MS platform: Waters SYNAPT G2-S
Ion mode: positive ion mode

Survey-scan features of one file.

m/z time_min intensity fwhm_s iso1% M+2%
114.964 9.65 2.0e2 7 - -
311.199 9.65 1.7e2 5 - -
395.211 9.65 1.5e2 11 - -
234.219 9.65 1.3e2 7 - -
228.192 9.68 4.0e2 9 - -
225.909 9.68 3.9e2 19 - -
172.971 9.68 2.5e2 15 - -
171.113 9.68 2.0e2 10 - -
93.063 9.68 2.0e2 9 - -
345.206 9.68 1.7e2 8 - -
219.171 9.68 9.0e1 10 - -
175.143 9.70 4.7e2 5 - -
149.017 9.70 4.6e2 8 - -
137.958 9.70 3.4e2 5 - -
522.297 9.70 3.3e2 3 - -
357.170 9.70 2.3e2 14 - -
197.124 9.70 2.3e2 9 - -
312.324 9.70 1.9e2 6 - -
123.110 9.70 1.5e2 8 - -
483.362 9.70 1.2e2 7 - -
429.248 9.71 1.9e2 4 - -
268.188 9.71 1.8e2 6 - -
290.858 9.71 1.5e2 11 - -
183.092 9.71 1.5e2 3 - -
361.179 9.71 1.4e2 10 - -
127.971 9.71 1.2e2 4 - -
233.078 9.73 4.1e2 9 - -
482.304 9.73 2.8e2 4 - -
190.929 9.73 2.7e2 12 - -
119.043 9.73 2.3e2 6 - -
95.078 9.73 1.9e2 11 - -
111.037 9.73 1.9e2 10 - -
138.966 9.73 1.7e2 7 - -
97.984 9.73 1.5e2 17 - -
351.257 9.73 1.5e2 9 - -
138.984 9.73 1.3e2 9 - -
193.155 9.74 4.5e2 7 - -
491.297 9.74 3.2e2 6 - -
284.236 9.74 3.1e2 33 - -
156.036 9.74 2.4e2 6 - -
172.128 9.74 2.0e2 11 - -
92.960 9.74 1.7e2 4 - -
211.126 9.75 3.9e2 4 - -
116.969 9.75 2.5e2 22 - -
105.063 9.75 1.8e2 18 - -
235.128 9.75 1.8e2 15 - -
133.057 9.77 3.7e2 21 - -
281.171 9.77 2.7e2 25 - -
198.180 9.77 2.6e2 7 - -
143.975 9.77 2.0e2 3 - -
131.078 9.77 1.6e2 15 - -
265.138 9.77 1.6e2 4 - -
232.986 9.77 1.3e2 15 - -
263.161 9.78 2.7e2 19 - -
309.209 9.78 2.1e2 13 - -
159.111 9.78 1.8e2 28 - -
163.142 9.78 1.7e2 5 - -
274.170 9.78 1.5e2 5 - -
359.244 9.78 1.1e2 8 - -
145.029 9.79 2.7e2 47 - -
229.064 9.79 2.6e2 3 - -
194.110 9.79 2.4e2 11 - -
413.142 9.79 2.3e2 20 - -
312.327 9.79 2.2e2 41 - -
140.982 9.79 1.7e2 11 - -
78.991 9.79 2.5e2 8 - -
114.964 9.79 2.0e2 9 - -
233.070 9.79 1.9e2 6 - -
163.033 9.79 1.9e2 21 - -
201.882 9.79 1.6e2 14 - -
145.095 9.79 1.6e2 12 - -
114.084 9.79 1.6e2 12 - -
297.133 9.79 1.3e2 4 - -
99.505 9.81 4.4e2 11 - -
297.217 9.81 4.1e2 9 - -
284.292 9.81 2.4e2 23 - -
140.988 9.81 2.4e2 15 - -
189.086 9.81 1.7e2 12 - -
270.101 9.81 1.5e2 7 - -
337.211 9.83 3.8e2 10 - -
215.886 9.83 2.2e2 8 - -
305.175 9.83 1.9e2 4 - -
199.144 9.83 1.7e2 23 - -
151.916 9.83 1.4e2 9 - -
125.964 9.83 1.4e2 11 - -
251.162 9.86 3.1e2 11 - -
92.960 9.86 2.4e2 6 - -
218.109 9.86 1.0e2 10 - -
109.094 9.91 2.7e2 21 - -
119.079 9.91 2.6e2 15 - -
173.127 9.91 1.7e2 15 - -
236.169 9.91 1.6e2 9 - -
195.911 9.91 1.6e2 12 - -
101.957 9.91 1.5e2 29 - -
343.174 9.92 4.0e2 9 - -
250.180 9.92 3.6e2 9 - -
295.190 9.92 2.9e2 20 - -
307.151 9.92 2.2e2 14 - -
251.158 9.92 1.9e2 11 - -
123.074 9.92 1.4e2 15 - -
